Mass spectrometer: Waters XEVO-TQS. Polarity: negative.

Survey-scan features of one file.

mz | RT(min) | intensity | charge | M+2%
260.769 | 5.71 | 1.9e6 | - | -
217.373 | 5.74 | 2.1e6 | - | -
201.692 | 5.74 | 1.6e6 | - | -
169.946 | 5.78 | 2.5e6 | - | -
146.456 | 5.78 | 1.6e6 | - | -
132.247 | 5.81 | 2.8e6 | - | -
219.038 | 5.81 | 1.6e6 | - | -
218.654 | 5.81 | 1.5e6 | - | -
255.584 | 5.85 | 2.2e6 | - | -
163.033 | 5.85 | 2.0e6 | - | -
160.409 | 5.88 | 2.3e6 | - | -
96.916 | 5.88 | 2.2e6 | - | -
156.825 | 5.88 | 1.8e6 | - | -
157.017 | 5.88 | 1.5e6 | - | -
134.679 | 5.91 | 5.8e6 | - | -
134.487 | 5.91 | 4.1e6 | - | -
134.999 | 5.91 | 4.1e6 | - | -
135.063 | 5.91 | 3.3e6 | - | -
96.724 | 5.91 | 1.9e6 | - | -
135.191 | 5.91 | 1.9e6 | - | -
169.882 | 5.95 | 2.8e6 | - | -
135.127 | 5.95 | 2.7e6 | - | -
197.212 | 5.98 | 5.0e6 | - | -
260.833 | 5.98 | 2.6e6 | - | -
202.460 | 6.02 | 1.8e6 | - | -
201.564 | 6.05 | 3.8e6 | - | -
257.633 | 6.05 | 2.7e6 | - | -
132.823 | 6.08 | 4.5e6 | - | -
168.729 | 6.08 | 3.0e6 | - | -
217.309 | 6.08 | 2.9e6 | - | -
201.756 | 6.08 | 1.9e6 | - | -
255.968 | 6.12 | 3.1e6 | - | -
165.145 | 6.12 | 1.8e6 | - | -
199.132 | 6.15 | 1.5e6 | - | -
170.714 | 6.19 | 1.9e6 | - | -
171.610 | 6.19 | 1.6e6 | - | -
59.729 | 6.22 | 2.1e6 | - | -
201.436 | 6.25 | 2.0e6 | - | -
144.408 | 6.25 | 1.9e6 | - | -
217.885 | 6.25 | 1.8e6 | - | -
156.697 | 6.25 | 1.8e6 | - | -
164.249 | 6.25 | 1.5e6 | - | -
144.600 | 6.29 | 2.1e6 | - | -
176.666 | 6.36 | 2.5e6 | - | -
171.546 | 6.36 | 2.1e6 | - | -
282.979 | 6.36 | 1.9e6 | - | -
157.081 | 6.36 | 1.8e6 | - | -
157.017 | 6.39 | 1.9e6 | - | -
137.047 | 6.39 | 1.6e6 | - | -
92.499 | 6.39 | 1.5e6 | - | -
164.377 | 6.42 | 2.5e6 | - | -
160.985 | 6.46 | 2.7e6 | - | -
170.778 | 6.46 | 2.1e6 | - | -
134.167 | 6.46 | 1.5e6 | - | -
192.731 | 6.49 | 3.4e6 | - | -
171.738 | 6.49 | 2.3e6 | - | -
96.788 | 6.49 | 2.2e6 | - | -
160.217 | 6.49 | 1.7e6 | - | -
201.692 | 6.49 | 1.5e6 | - | -
171.290 | 6.53 | 2.3e6 | - | -
192.987 | 6.53 | 2.1e6 | - | -
79.122 | 6.53 | 2.0e6 | - | -
161.049 | 6.53 | 1.9e6 | - | -
144.920 | 6.56 | 2.1e6 | - | -
255.008 | 6.56 | 1.8e6 | - | -
136.663 | 6.59 | 2.5e6 | - | -
144.472 | 6.59 | 2.1e6 | - | -
167.513 | 6.59 | 2.1e6 | - | -
170.522 | 6.59 | 1.8e6 | - | -
78.866 | 6.59 | 1.7e6 | - | -
94.996 | 6.59 | 1.5e6 | - | -
171.930 | 6.63 | 1.9e6 | - | -
156.505 | 6.63 | 1.8e6 | - | -
160.921 | 6.66 | 3.1e6 | - | -
200.348 | 6.66 | 2.9e6 | - | -
160.729 | 6.66 | 2.8e6 | - | -
377.066 | 6.66 | 2.7e6 | - | -
201.372 | 6.66 | 2.4e6 | - | -
141.335 | 6.66 | 1.7e6 | - | -
377.130 | 6.66 | 1.7e6 | - | -
146.392 | 6.66 | 1.6e6 | - | -
92.435 | 6.66 | 1.6e6 | - | -
169.434 | 6.70 | 2.9e6 | - | -
171.610 | 6.70 | 2.1e6 | - | -
140.311 | 6.73 | 2.1e6 | - | -
164.889 | 6.73 | 1.8e6 | - | -
254.944 | 6.73 | 1.6e6 | - | -
202.012 | 6.73 | 1.5e6 | - | -
318.630 | 6.73 | 1.5e6 | - | -
61.521 | 6.76 | 2.0e6 | - | -
212.765 | 6.76 | 1.5e6 | - | -
193.179 | 6.80 | 1.9e6 | - | -
201.948 | 6.80 | 1.6e6 | - | -
198.044 | 6.83 | 3.6e6 | - | -
218.654 | 6.83 | 2.4e6 | - | -
146.520 | 6.83 | 2.0e6 | - | -
133.143 | 6.83 | 1.9e6 | - | -
171.226 | 6.83 | 1.7e6 | - | -
171.802 | 6.87 | 1.8e6 | - | -
176.794 | 6.87 | 1.8e6 | - | -
218.717 | 6.87 | 1.6e6 | - | -
164.569 | 6.87 | 1.5e6 | - | -
167.449 | 6.90 | 3.3e6 | - | -
169.946 | 6.90 | 3.2e6 | - | -
199.836 | 6.90 | 2.9e6 | - | -
167.385 | 6.90 | 2.6e6 | - | -
96.404 | 6.90 | 2.4e6 | - | -
93.011 | 6.90 | 1.5e6 | - | -
146.968 | 6.93 | 2.0e6 | - | -
78.738 | 6.97 | 2.7e6 | - | -
167.641 | 6.97 | 2.3e6 | - | -
283.235 | 6.97 | 2.3e6 | - | -
193.243 | 6.97 | 1.8e6 | - | -
259.297 | 6.97 | 1.8e6 | - | -
212.637 | 6.97 | 1.5e6 | - | -
146.264 | 7.00 | 1.7e6 | - | -
60.049 | 7.00 | 1.7e6 | - | -
171.482 | 7.00 | 1.6e6 | - | -
195.164 | 7.04 | 3.7e6 | - | -
257.185 | 7.04 | 2.5e6 | - | -
96.468 | 7.04 | 2.0e6 | - | -
259.361 | 7.04 | 1.6e6 | - | -
170.970 | 7.04 | 1.5e6 | - | -
218.846 | 7.07 | 2.0e6 | - | -
161.113 | 7.07 | 1.9e6 | - | -
167.897 | 7.07 | 1.9e6 | - | -
162.201 | 7.07 | 1.8e6 | - | -
258.017 | 7.07 | 1.7e6 | - | -
201.500 | 7.10 | 3.3e6 | - | -
168.473 | 7.10 | 2.7e6 | - | -
195.100 | 7.10 | 2.3e6 | - | -
78.994 | 7.10 | 1.9e6 | - | -
171.546 | 7.10 | 1.7e6 | - | -
171.354 | 7.10 | 1.7e6 | - | -
170.394 | 7.10 | 1.5e6 | - | -
136.727 | 7.14 | 2.6e6 | - | -
161.049 | 7.14 | 1.8e6 | - | -
202.972 | 7.14 | 1.7e6 | - | -
318.502 | 7.14 | 1.5e6 | - | -
78.674 | 7.17 | 2.2e6 | - | -
259.745 | 7.17 | 1.6e6 | - | -
154.968 | 7.17 | 1.6e6 | - | -
79.058 | 7.17 | 1.5e6 | - | -
195.420 | 7.21 | 4.1e6 | - | -
201.756 | 7.21 | 2.7e6 | - | -
201.628 | 7.21 | 1.9e6 | - | -
196.124 | 7.21 | 1.9e6 | - | -
219.358 | 7.24 | 1.5e6 | - | -
292.771 | 7.27 | 2.4e6 | - | -
164.761 | 7.31 | 2.0e6 | - | -
201.820 | 7.31 | 1.6e6 | - | -
169.498 | 7.34 | 3.5e6 | - | -
96.980 | 7.34 | 2.3e6 | - | -
92.627 | 7.34 | 2.0e6 | - | -
176.538 | 7.34 | 1.9e6 | - | -
217.373 | 7.34 | 1.8e6 | - | -
195.292 | 7.38 | 4.3e6 | - | -
156.697 | 7.38 | 1.7e6 | - | -
197.852 | 7.41 | 8.1e6 | - | -
195.420 | 7.41 | 4.0e6 | - | -
255.072 | 7.41 | 2.0e6 | - | -
198.172 | 7.41 | 1.7e6 | - | -
201.436 | 7.41 | 1.5e6 | - | -
197.596 | 7.44 | 7.2e6 | - | -
160.665 | 7.44 | 2.9e6 | - | -
160.601 | 7.44 | 2.7e6 | - | -
164.569 | 7.44 | 2.6e6 | - | -
164.633 | 7.44 | 2.6e6 | - | -
162.393 | 7.44 | 2.6e6 | - | -
162.969 | 7.44 | 2.4e6 | - | -
162.265 | 7.44 | 2.2e6 | - | -
167.769 | 7.44 | 2.1e6 | - | -
165.017 | 7.44 | 1.9e6 | - | -
78.866 | 7.44 | 1.9e6 | - | -
164.313 | 7.44 | 1.5e6 | - | -
162.905 | 7.48 | 4.5e6 | - | -
162.841 | 7.48 | 3.4e6 | - | -
157.145 | 7.48 | 2.5e6 | - | -
163.097 | 7.48 | 2.0e6 | - | -
219.102 | 7.48 | 1.9e6 | - | -
170.714 | 7.48 | 1.9e6 | - | -
128.662 | 7.48 | 1.7e6 | - | -
164.889 | 7.48 | 1.7e6 | - | -
92.499 | 7.48 | 1.5e6 | - | -
94.484 | 7.48 | 1.5e6 | - | -
168.409 | 7.51 | 3.5e6 | - | -
217.245 | 7.51 | 3.5e6 | - | -
136.919 | 7.51 | 3.1e6 | - | -
171.866 | 7.51 | 2.1e6 | - | -
201.948 | 7.51 | 1.7e6 | - | -
218.590 | 7.51 | 1.6e6 | - | -
160.281 | 7.55 | 2.1e6 | - | -
136.535 | 7.55 | 2.1e6 | - | -
169.882 | 7.58 | 2.6e6 | - | -
192.859 | 7.58 | 2.5e6 | - | -
163.033 | 7.58 | 2.2e6 | - | -
167.257 | 7.58 | 1.9e6 | - | -
212.701 | 7.58 | 1.8e6 | - | -
218.013 | 7.58 | 1.7e6 | - | -
61.777 | 7.61 | 2.8e6 | - | -
163.161 | 7.61 | 2.5e6 | - | -
144.408 | 7.65 | 1.6e6 | - | -
195.356 | 7.68 | 5.9e6 | - | -
199.772 | 7.68 | 3.5e6 | - | -
212.445 | 7.68 | 1.6e6 | - | -
255.328 | 7.72 | 3.6e6 | - | -
257.313 | 7.72 | 3.1e6 | - | -
255.136 | 7.72 | 2.9e6 | - | -
92.435 | 7.72 | 1.8e6 | - | -
171.674 | 7.72 | 1.8e6 | - | -
260.385 | 7.72 | 1.7e6 | - | -
92.691 | 7.72 | 1.6e6 | - | -
171.994 | 7.72 | 1.6e6 | - | -
202.972 | 7.72 | 1.5e6 | - | -
212.573 | 7.72 | 1.5e6 | - | -
135.127 | 7.75 | 3.6e6 | - | -
96.660 | 7.75 | 2.3e6 | - | -
219.038 | 7.75 | 2.0e6 | - | -
376.874 | 7.75 | 2.0e6 | - | -
218.782 | 7.75 | 1.7e6 | - | -
197.276 | 7.78 | 4.9e6 | - | -
162.329 | 7.78 | 2.8e6 | - | -
168.281 | 7.78 | 1.9e6 | - | -
292.963 | 7.78 | 1.8e6 | - | -
137.111 | 7.78 | 1.7e6 | - | -
168.345 | 7.82 | 2.3e6 | - | -
376.938 | 7.82 | 2.1e6 | - | -
377.066 | 7.82 | 2.1e6 | - | -
144.472 | 7.82 | 1.9e6 | - | -
144.728 | 7.82 | 1.9e6 | - | -
171.738 | 7.82 | 1.8e6 | - | -
376.426 | 7.82 | 1.7e6 | - | -
219.166 | 7.82 | 1.7e6 | - | -
162.201 | 7.82 | 1.7e6 | - | -
94.740 | 7.82 | 1.6e6 | - | -
219.294 | 7.82 | 1.5e6 | - | -
200.924 | 7.85 | 5.9e6 | - | -
134.871 | 7.85 | 5.4e6 | - | -
97.108 | 7.85 | 3.6e6 | - | -
144.984 | 7.85 | 2.3e6 | - | -
255.008 | 7.85 | 2.3e6 | - | -
167.961 | 7.85 | 2.0e6 | - | -
196.124 | 7.85 | 1.9e6 | - | -
164.953 | 7.85 | 1.8e6 | - | -
169.498 | 7.89 | 3.2e6 | - | -
160.473 | 7.89 | 3.2e6 | - | -
376.618 | 7.89 | 2.3e6 | - | -
144.536 | 7.89 | 2.1e6 | - | -
376.554 | 7.89 | 2.1e6 | - | -
218.654 | 7.89 | 1.9e6 | - | -
292.899 | 7.89 | 1.7e6 | - | -
202.588 | 7.89 | 1.7e6 | - | -
92.563 | 7.89 | 1.5e6 | - | -
167.577 | 7.92 | 2.0e6 | - | -
94.868 | 7.92 | 1.9e6 | - | -
282.915 | 7.92 | 1.6e6 | - | -
169.242 | 7.95 | 3.4e6 | - | -
169.050 | 7.95 | 2.7e6 | - | -
147.096 | 7.95 | 1.8e6 | - | -
377.002 | 7.95 | 1.7e6 | - | -
167.833 | 7.95 | 1.7e6 | - | -
92.371 | 7.95 | 1.5e6 | - | -
134.743 | 7.99 | 5.8e6 | - | -
255.520 | 7.99 | 4.0e6 | - | -
93.075 | 7.99 | 1.7e6 | - | -
78.994 | 7.99 | 1.7e6 | - | -
170.458 | 7.99 | 1.6e6 | - | -
160.409 | 8.02 | 2.5e6 | - | -
292.579 | 8.02 | 1.8e6 | - | -
162.649 | 8.06 | 3.0e6 | - | -
219.230 | 8.06 | 2.5e6 | - | -
200.028 | 8.06 | 2.4e6 | - | -
257.953 | 8.06 | 2.4e6 | - | -
256.032 | 8.06 | 2.0e6 | - | -
146.456 | 8.06 | 1.9e6 | - | -
144.600 | 8.06 | 1.8e6 | - | -
171.930 | 8.06 | 1.8e6 | - | -
164.825 | 8.06 | 1.7e6 | - | -
132.695 | 8.09 | 3.8e6 | - | -
192.795 | 8.09 | 3.6e6 | - | -
170.970 | 8.09 | 2.5e6 | - | -
164.441 | 8.09 | 2.2e6 | - | -
144.792 | 8.09 | 2.2e6 | - | -
156.505 | 8.09 | 1.8e6 | - | -
146.392 | 8.09 | 1.8e6 | - | -
282.723 | 8.09 | 1.6e6 | - | -
282.659 | 8.09 | 1.5e6 | - | -
201.820 | 8.12 | 2.3e6 | - | -
160.217 | 8.12 | 1.8e6 | - | -
283.107 | 8.12 | 1.8e6 | - | -
97.172 | 8.12 | 1.8e6 | - | -
201.884 | 8.12 | 1.6e6 | - | -
176.858 | 8.12 | 1.5e6 | - | -
176.666 | 8.16 | 1.8e6 | - | -
167.321 | 8.16 | 1.7e6 | - | -
161.049 | 8.16 | 1.6e6 | - | -
78.866 | 8.16 | 1.6e6 | - | -
132.567 | 8.19 | 3.7e6 | - | -
199.132 | 8.19 | 2.2e6 | - | -
199.708 | 8.22 | 5.2e6 | - | -
199.196 | 8.22 | 2.8e6 | - | -
167.897 | 8.22 | 1.5e6 | - | -
254.880 | 8.22 | 1.5e6 | - | -
132.823 | 8.26 | 5.0e6 | - | -
134.487 | 8.26 | 4.7e6 | - | -
192.475 | 8.26 | 2.0e6 | - | -
362.793 | 8.26 | 1.9e6 | - | -
62.097 | 8.26 | 1.6e6 | - | -
94.548 | 8.26 | 1.6e6 | - | -
78.546 | 8.29 | 1.6e6 | - | -
338.855 | 8.29 | 1.6e6 | - | -
282.979 | 8.33 | 2.0e6 | - | -
202.908 | 8.33 | 2.0e6 | - | -
201.500 | 8.33 | 2.0e6 | - | -
132.503 | 8.36 | 4.5e6 | - | -
319.142 | 8.36 | 2.7e6 | - | -
193.051 | 8.36 | 2.6e6 | - | -
201.436 | 8.36 | 1.7e6 | - | -
255.264 | 8.39 | 3.2e6 | - | -
198.108 | 8.39 | 2.8e6 | - | -
319.078 | 8.39 | 2.7e6 | - | -
282.595 | 8.39 | 2.0e6 | - | -
164.505 | 8.39 | 1.9e6 | - | -
293.219 | 8.39 | 1.6e6 | - | -
134.679 | 8.43 | 5.8e6 | - | -
132.439 | 8.43 | 4.7e6 | - | -
261.473 | 8.43 | 2.4e6 | - | -
257.121 | 8.43 | 2.1e6 | - | -
257.185 | 8.43 | 1.8e6 | - | -
61.969 | 8.43 | 1.6e6 | - | -
258.017 | 8.43 | 1.5e6 | - | -
156.569 | 8.46 | 2.2e6 | - | -
156.633 | 8.46 | 2.1e6 | - | -
171.610 | 8.46 | 2.1e6 | - | -
167.641 | 8.46 | 2.0e6 | - | -
215.133 | 8.46 | 1.5e6 | - | -
202.780 | 8.46 | 1.5e6 | - | -
134.359 | 8.50 | 4.2e6 | - | -
196.060 | 8.50 | 2.2e6 | - | -
157.081 | 8.50 | 2.1e6 | - | -
293.027 | 8.50 | 1.5e6 | - | -
197.084 | 8.50 | 1.5e6 | - | -
200.476 | 8.53 | 3.8e6 | - | -
136.471 | 8.53 | 2.8e6 | - | -
144.856 | 8.53 | 2.3e6 | - | -
92.563 | 8.53 | 1.8e6 | - | -
92.883 | 8.53 | 1.8e6 | - | -
96.468 | 8.53 | 1.6e6 | - | -
169.178 | 8.56 | 2.9e6 | - | -
193.179 | 8.56 | 2.2e6 | - | -
352.744 | 8.56 | 1.8e6 | - | -
362.729 | 8.56 | 1.8e6 | - | -
144.344 | 8.56 | 1.7e6 | - | -
261.793 | 8.60 | 3.9e6 | - | -
132.375 | 8.60 | 3.4e6 | - | -
584.827 | 8.60 | 2.2e6 | - | -
255.136 | 8.60 | 2.1e6 | - | -
338.599 | 8.60 | 2.0e6 | - | -
156.889 | 8.60 | 1.9e6 | - | -
212.765 | 8.60 | 1.9e6 | - | -
157.209 | 8.60 | 1.9e6 | - | -
199.324 | 8.63 | 3.3e6 | - | -
200.412 | 8.63 | 3.3e6 | - | -
319.014 | 8.63 | 2.6e6 | - | -
376.746 | 8.63 | 2.1e6 | - | -
376.682 | 8.63 | 2.1e6 | - | -
219.230 | 8.63 | 2.0e6 | - | -
62.097 | 8.63 | 1.9e6 | - | -
262.177 | 8.67 | 3.8e6 | - | -
257.761 | 8.67 | 3.4e6 | - | -
377.066 | 8.67 | 2.1e6 | - | -
377.002 | 8.67 | 2.1e6 | - | -
169.946 | 8.67 | 2.0e6 | - | -
93.139 | 8.67 | 2.0e6 | - | -
283.235 | 8.67 | 1.6e6 | - | -
212.957 | 8.67 | 1.5e6 | - | -
170.842 | 8.70 | 3.1e6 | - | -
318.758 | 8.70 | 3.0e6 | - | -
164.761 | 8.70 | 2.2e6 | - | -
218.590 | 8.70 | 2.0e6 | - | -
137.047 | 8.70 | 1.9e6 | - | -
218.525 | 8.70 | 1.8e6 | - | -
219.166 | 8.70 | 1.8e6 | - | -
262.433 | 8.70 | 1.7e6 | - | -
97.108 | 8.70 | 1.6e6 | - | -
162.713 | 8.73 | 4.3e6 | - | -
61.713 | 8.73 | 2.1e6 | - | -
167.833 | 8.73 | 1.9e6 | - | -
144.472 | 8.73 | 1.8e6 | - | -
283.299 | 8.73 | 1.5e6 | - | -
260.513 | 8.77 | 5.1e6 | - | -
285.091 | 8.77 | 2.5e6 | - | -
144.920 | 8.77 | 2.5e6 | - | -
156.633 | 8.77 | 2.5e6 | - | -
170.074 | 8.77 | 1.6e6 | - | -
284.835 | 8.77 | 1.5e6 | - | -
260.577 | 8.80 | 5.3e6 | - | -
260.897 | 8.80 | 5.1e6 | - | -
261.537 | 8.80 | 3.4e6 | - | -
318.565 | 8.80 | 2.8e6 | - | -
